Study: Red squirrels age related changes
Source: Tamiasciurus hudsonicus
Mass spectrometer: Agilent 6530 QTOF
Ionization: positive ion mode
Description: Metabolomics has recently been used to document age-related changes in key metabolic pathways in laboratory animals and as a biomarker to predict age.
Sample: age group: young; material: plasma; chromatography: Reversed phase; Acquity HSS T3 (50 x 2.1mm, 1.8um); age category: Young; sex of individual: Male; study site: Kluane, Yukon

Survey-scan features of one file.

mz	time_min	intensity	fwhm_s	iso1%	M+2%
181.122	12.62	3.5e3	6	-	-
330.175	12.62	3.5e3	5	32	-
221.115	12.63	5.6e3	5	18	-
253.143	12.63	4.1e3	10	-	-
451.159	12.63	3.9e3	4	-	-
369.155	12.64	6.2e3	5	18	-
724.781	12.65	5.4e3	10	63	-
713.289	12.67	2.0e4	10	76	-
724.280	12.67	7.5e3	10	46	-
295.155	12.67	3.6e3	6	-	-
537.267	12.67	3.2e3	4	-	-
225.113	12.68	5.5e3	8	-	-
265.061	12.69	1.7e4	5	16	-
243.079	12.70	1.5e4	5	14	-
565.263	12.70	5.2e3	5	33	-
283.204	12.72	5.8e3	4	22	-
535.253	12.72	6.2e3	5	47	-
477.249	12.72	4.0e3	6	33	-
297.170	12.73	8.4e3	6	-	-
295.155	12.77	9.5e3	4	-	-
315.197	12.78	8.0e3	5	-	-
491.228	12.79	1.1e4	5	31	-
383.174	12.79	4.0e3	4	-	-
315.196	12.81	7.4e3	5	-	-
250.111	12.82	3.3e3	5	32	-
175.112	12.87	7.9e3	5	16	-
477.249	12.87	1.2e4	5	26	-
535.251	12.87	4.5e3	6	41	-
253.142	12.89	1.0e4	5	16	-
533.237	12.94	3.5e3	6	33	-
281.187	12.94	3.3e3	6	-	-
316.195	12.96	3.3e3	10	-	-
224.128	12.97	5.2e3	6	-	-
225.113	12.99	8.3e3	6	15	-
202.147	12.99	3.2e3	4	-	-
197.116	13.00	7.4e3	5	14	-
235.098	13.00	4.9e3	5	-	-
221.119	13.00	3.2e3	13	-	-
139.112	13.01	8.9e3	6	13	-
157.122	13.01	8.5e3	6	14	-
